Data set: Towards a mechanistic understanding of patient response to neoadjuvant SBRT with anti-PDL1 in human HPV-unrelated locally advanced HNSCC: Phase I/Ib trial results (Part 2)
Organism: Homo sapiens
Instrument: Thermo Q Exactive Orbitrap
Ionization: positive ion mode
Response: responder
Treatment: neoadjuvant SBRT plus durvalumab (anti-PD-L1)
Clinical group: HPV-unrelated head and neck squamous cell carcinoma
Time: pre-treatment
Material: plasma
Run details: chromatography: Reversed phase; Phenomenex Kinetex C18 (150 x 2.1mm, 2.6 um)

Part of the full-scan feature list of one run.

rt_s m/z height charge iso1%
48 520.984 3.2e4 - -
48 140.996 3.7e5 - -
48 108.023 2.3e5 - -
48 132.531 1.9e5 - -
48 142.991 1.5e5 - -
48 127.979 1.5e5 - -
48 106.520 1.5e5 - -
48 689.845 1.4e5 - -
48 131.985 1.0e5 - -
48 89.071 9.3e4 - -
48 130.988 9.2e4 - -
48 155.003 8.5e4 - -
48 171.006 6.5e4 - -
48 90.091 5.7e4 - -
48 123.532 5.7e4 - -
48 676.972 3.2e4 - -
48 134.039 2.0e5 - -
48 130.978 1.8e5 - -
48 145.990 5.6e4 - -
48 120.026 4.1e4 - -
49 107.019 9.8e4 - -
49 277.971 6.4e4 - -
49 346.930 6.0e4 - -
49 72.044 5.0e4 - -
49 183.101 4.5e4 - -
49 166.018 4.4e4 - -
49 112.520 9.0e4 - -
49 148.988 8.0e4 - -
49 301.003 6.5e4 - -
49 455.959 6.5e4 - -
49 181.033 5.4e4 - -
49 140.082 4.4e4 - -
49 228.007 4.4e4 - -
49 342.029 4.4e4 - -
49 184.026 4.0e4 - -
49 168.983 9.4e4 - -
49 439.981 6.7e4 - -
49 159.013 5.9e4 - -
50 237.955 1.7e5 - -
50 307.024 1.4e5 - -
50 116.107 1.3e5 - -
50 236.956 1.1e5 - -
50 387.957 1.1e5 - -
50 176.983 9.4e4 - -
50 450.959 9.0e4 - -
50 315.079 8.6e4 - -
50 186.993 6.1e4 - -
50 317.939 5.5e4 - -
50 389.952 3.8e4 - -
50 146.118 3.8e4 - -
50 190.050 3.5e4 - -
50 281.922 1.6e5 - -
50 229.011 1.1e5 - -
50 134.117 1.1e5 - -
50 359.008 9.4e4 - -
50 199.008 7.6e4 - -
50 129.980 6.3e4 - -
50 319.014 6.0e4 - -
50 264.964 5.4e4 - -
50 180.034 5.3e4 - -
50 283.919 5.2e4 - -
50 240.034 4.9e4 - -
50 257.013 4.3e4 - -
50 286.983 3.5e4 - -
50 335.977 3.8e5 1 16
50 388.955 1.9e5 - -
50 347.928 1.1e5 - -
50 187.985 5.8e4 - -
50 299.932 5.5e4 - -
50 145.097 5.3e4 - -
50 282.930 4.2e4 - -
50 202.029 3.5e4 - -
50 174.034 3.4e4 - -
50 245.990 3.1e4 - -
51 233.982 5.1e4 - -
51 321.998 4.7e4 - -
51 169.036 4.4e5 - -
51 325.006 7.8e4 - -
51 326.004 6.5e4 - -
52 137.046 1.4e5 - -
52 230.990 5.1e5 - -
52 633.007 4.6e5 - -
52 763.828 3.8e5 1 16
52 393.982 3.6e5 1 12
52 211.058 2.3e5 - -
52 539.955 2.1e5 1 29
52 451.988 2.0e5 - -
52 68.997 2.0e5 - -
52 87.007 1.8e5 - -
52 229.155 1.8e5 - -
52 212.007 1.8e5 - -
52 171.029 1.6e5 - -
52 655.988 1.6e5 1 51
52 133.032 1.5e5 - -
52 308.021 1.4e5 - -
52 673.849 1.3e5 - -
52 349.017 1.3e5 - -
52 199.042 1.3e5 - -
52 654.989 1.2e5 - -
52 125.023 1.2e5 - -
52 510.861 1.2e5 - -
52 143.034 1.2e5 - -
52 248.149 1.1e5 - -
52 415.964 1.1e5 - -
52 446.973 1.0e5 - -
52 148.097 9.8e4 - -
52 235.092 9.8e4 - -
52 307.083 9.2e4 - -
52 538.036 9.1e4 - -
52 629.998 9.1e4 - -
52 459.954 8.5e4 - -
52 702.888 8.2e4 - -
52 526.954 8.0e4 - -
52 180.029 7.7e4 - -
52 98.060 5.6e4 - -
52 304.983 5.5e4 - -
52 187.126 5.4e4 - -
52 287.956 5.0e4 - -
52 506.995 4.7e4 - -
52 183.101 4.3e4 - -
53 433.978 3.3e5 1 23
53 469.999 3.2e5 1 20
53 123.044 3.0e5 - -
53 153.041 2.6e5 - -
53 305.967 2.4e5 - -
53 338.985 2.3e5 - -
53 615.034 2.3e5 - -
53 350.015 2.2e5 - -
53 631.006 1.8e5 - -
53 538.957 1.6e5 - -
53 322.076 1.4e5 - -
53 535.949 1.4e5 1 51
53 621.005 1.3e5 - -
53 374.108 1.2e5 - -
53 119.049 1.2e5 - -
53 201.955 1.0e5 - -
53 354.011 9.8e4 - -
53 426.982 9.6e4 - -
53 340.981 8.7e4 - -
53 152.034 8.4e4 - -
53 458.007 7.7e4 - -
53 686.918 7.7e4 - -
53 647.026 7.4e4 - -
53 651.980 7.4e4 - -
53 114.055 6.5e4 - -
53 192.068 6.2e4 - -
53 245.980 5.9e4 - -
53 96.044 5.9e4 - -
53 672.829 5.6e4 - -
53 189.039 5.4e4 - -
53 344.930 5.3e4 - -
53 204.964 5.0e4 - -
53 645.818 4.9e4 - -
53 230.009 4.8e4 - -
53 690.923 4.8e4 - -
53 143.930 4.7e4 - -
53 371.020 4.2e4 - -
53 779.856 5.5e4 - -
53 221.493 5.2e4 - -
53 114.073 3.6e4 - -
53 427.981 7.3e4 - -
53 220.994 6.5e4 - -
53 295.974 6.5e4 - -
53 286.983 6.0e4 - -
53 132.066 5.9e4 - -
53 166.506 5.3e4 - -
53 295.957 5.1e4 - -
53 351.012 5.0e4 - -
53 248.953 4.5e4 - -
53 333.981 3.8e4 - -
54 122.060 4.2e4 - -
54 328.983 2.9e5 1 19
54 473.949 1.6e5 - -
54 238.988 1.1e5 - -
54 446.003 8.7e4 - -
54 281.008 7.1e4 - -
54 475.946 5.8e4 - -
54 249.951 5.0e4 - -
54 199.169 3.9e4 - -
55 331.007 5.1e5 - -
55 219.047 2.8e5 - -
55 324.128 1.3e5 - -
55 342.015 7.5e4 - -
55 112.519 6.7e4 - -
55 87.055 6.4e4 - -
55 120.102 6.3e4 - -
55 282.930 5.7e4 - -
55 307.991 5.6e4 - -
55 166.018 5.5e4 - -
55 141.102 5.4e4 - -
55 495.930 5.2e4 - -
55 300.988 5.0e4 - -
55 285.984 4.6e4 - -
55 109.101 4.4e4 - -
55 245.990 3.9e4 - -
55 432.364 3.6e4 - -
55 139.087 3.3e4 - -
55 168.013 3.8e5 - -
55 619.975 1.3e5 - -
55 143.118 1.1e5 - -
55 103.095 1.0e5 - -
55 235.003 7.8e4 - -
55 158.117 7.6e4 - -
55 129.102 6.9e4 - -
55 98.096 6.1e4 - -
55 328.014 6.1e4 - -
55 344.993 5.9e4 - -
55 318.999 5.7e4 - -
55 69.070 5.6e4 - -
55 101.011 5.3e4 - -
55 92.071 4.9e4 - -
55 186.993 4.7e4 - -
55 333.962 4.3e4 - -
55 153.993 4.1e4 - -
55 214.003 9.7e4 - -
56 196.008 1.4e5 - -
56 240.987 1.2e5 - -
56 294.959 7.9e4 - -
56 196.993 7.5e4 - -
56 310.003 6.5e4 - -
56 299.932 6.4e4 - -
56 276.986 6.2e4 - -
56 172.992 6.0e4 - -
56 317.939 5.5e4 - -
56 335.986 5.4e4 - -
56 304.024 4.6e4 - -
56 128.071 4.4e4 - -
56 669.703 3.7e4 - -
56 104.107 3.7e5 - -
56 292.912 3.7e4 - -
57 281.922 1.9e5 - -
57 130.982 6.3e4 - -
57 120.026 5.1e4 - -
57 201.024 4.7e4 - -
57 307.910 4.6e4 - -
57 332.977 1.7e5 - -
57 144.997 7.9e4 - -
57 153.002 4.7e4 - -
57 97.991 4.7e4 - -
57 190.987 3.8e4 - -
57 228.978 3.5e4 - -
57 219.966 1.9e5 - -
57 238.091 1.4e5 - -
57 112.519 1.1e5 - -
57 179.093 3.6e4 - -
58 153.998 4.5e5 - -
58 291.951 4.1e5 1 8
58 125.107 4.0e5 - -
58 172.977 3.6e5 - -
58 100.014 9.3e4 - -
58 162.149 9.2e4 - -
58 127.123 8.1e4 - -
58 381.046 5.7e4 - -
58 152.003 5.7e4 - -
58 376.878 4.5e4 - -
58 169.086 4.4e4 - -
58 117.066 4.0e4 - -
58 203.994 3.7e4 - -
58 163.075 3.6e4 - -
58 187.940 3.2e4 - -
58 322.949 1.0e5 - -
58 224.128 4.3e4 - -
58 154.997 3.9e4 - -
58 127.967 3.7e4 - -
58 316.941 3.6e4 - -
58 160.097 3.3e4 - -
58 380.048 3.2e4 - -
58 83.085 3.0e4 - -
59 79.018 5.8e4 - -
59 99.080 4.6e4 - -
59 351.012 4.1e4 - -
59 265.980 3.9e4 - -
59 101.011 3.8e4 - -
59 158.977 3.6e4 - -
60 196.045 2.8e5 - -
60 193.989 3.2e4 - -
60 306.003 2.9e4 - -
60 235.025 6.0e4 - -
60 264.964 5.0e4 - -
60 194.049 3.3e4 - -
60 155.070 3.3e4 - -
61 181.993 8.2e4 - -
61 283.919 5.7e4 - -
61 142.123 4.7e4 - -
61 138.480 3.6e4 - -
61 176.128 3.6e4 - -
61 118.050 3.2e4 - -
61 298.949 3.0e4 - -
61 85.078 2.9e4 - -
61 136.925 3.6e4 - -
61 220.051 3.2e4 - -
61 127.039 3.2e4 - -
62 79.021 3.9e5 - -
62 224.039 1.9e5 - -
62 218.978 1.8e5 - -
62 236.957 1.5e5 - -
62 112.520 1.3e5 - -
62 101.509 1.1e5 - -
62 145.954 1.1e5 - -
62 144.138 1.0e5 - -
62 145.134 8.9e4 - -
62 276.051 6.4e4 - -
62 145.980 4.7e4 - -
62 234.956 4.4e4 - -
62 146.081 4.2e4 - -
62 349.993 4.1e4 - -
62 224.128 3.9e4 - -
62 242.009 3.9e4 - -
62 139.087 3.6e4 - -
62 244.998 3.5e4 - -
62 301.141 3.0e4 - -
62 172.956 3.3e5 - -
62 177.952 3.2e5 - -
62 152.939 1.6e5 - -
62 193.965 8.5e4 - -
62 194.117 8.3e4 - -
62 238.952 5.9e4 - -
62 243.027 5.4e4 - -
62 371.020 4.4e4 - -
62 143.107 4.2e4 - -
62 102.508 3.6e4 - -
62 223.096 3.5e4 - -
62 137.964 3.2e4 - -
62 132.035 5.3e4 - -
62 199.180 3.4e4 - -
62 91.507 3.3e4 - -
62 172.152 2.9e4 - -
62 123.117 2.5e4 - -
63 237.954 1.9e5 - -
63 349.007 1.3e5 - -
63 101.012 5.2e4 - -
63 116.524 4.2e4 - -
63 252.943 4.1e4 - -
63 144.043 3.2e4 - -
63 154.050 3.0e4 - -
63 79.498 8.3e4 - -
63 196.928 3.1e4 - -
63 131.930 5.9e4 - -
63 234.027 4.2e4 - -
63 116.966 3.5e4 - -
63 133.099 3.1e4 - -
64 155.974 7.4e4 - -
64 100.957 6.8e4 - -
64 87.044 5.1e4 - -
64 219.976 3.9e4 - -
64 661.840 3.5e4 - -
64 234.133 3.4e4 - -
64 164.074 3.2e4 - -
64 139.112 3.1e4 - -
64 147.047 2.8e4 - -
64 269.088 4.3e4 - -
64 83.085 2.9e4 - -
65 133.930 1.1e5 - -
65 69.994 3.3e4 - -
66 90.507 2.8e5 - -
66 153.066 1.8e5 - -
66 181.026 1.4e5 - -
66 794.888 5.8e4 - -
66 331.914 5.1e4 - -
66 189.980 3.7e4 - -
66 356.009 3.6e4 - -
66 125.096 3.2e4 - -
66 187.931 3.0e4 - -
66 153.002 2.5e4 - -
66 218.139 2.2e5 - -
66 109.522 1.0e5 - -
66 198.052 4.1e4 - -
66 757.728 3.0e4 - -
67 133.097 2.9e4 - -
67 135.926 2.9e4 - -
67 137.079 2.5e4 - -
67 101.011 5.8e4 - -
67 203.994 5.2e4 - -
67 94.065 2.3e4 - -
68 135.970 7.4e4 - -
68 99.014 6.2e4 - -
68 142.984 4.9e4 - -
68 201.972 3.8e4 - -
68 85.078 3.7e4 - -
68 124.978 2.5e4 - -
68 79.042 3.8e5 - -
68 132.531 2.7e5 - -
68 122.547 1.1e5 - -
68 83.085 3.1e4 - -
68 181.122 3.1e4 - -
68 205.045 2.7e4 - -
69 176.953 2.7e5 - -
69 130.008 2.5e5 - -
69 125.986 1.9e5 - -
69 100.967 1.7e5 - -
69 486.864 1.1e5 - -
69 199.999 7.9e4 - -
69 155.994 6.0e4 - -
69 503.890 5.2e4 - -
69 185.115 4.6e4 - -
69 307.889 4.4e4 - -
69 70.492 4.3e4 - -
69 180.034 4.1e4 - -
69 132.048 3.9e4 - -
69 344.014 3.8e4 - -
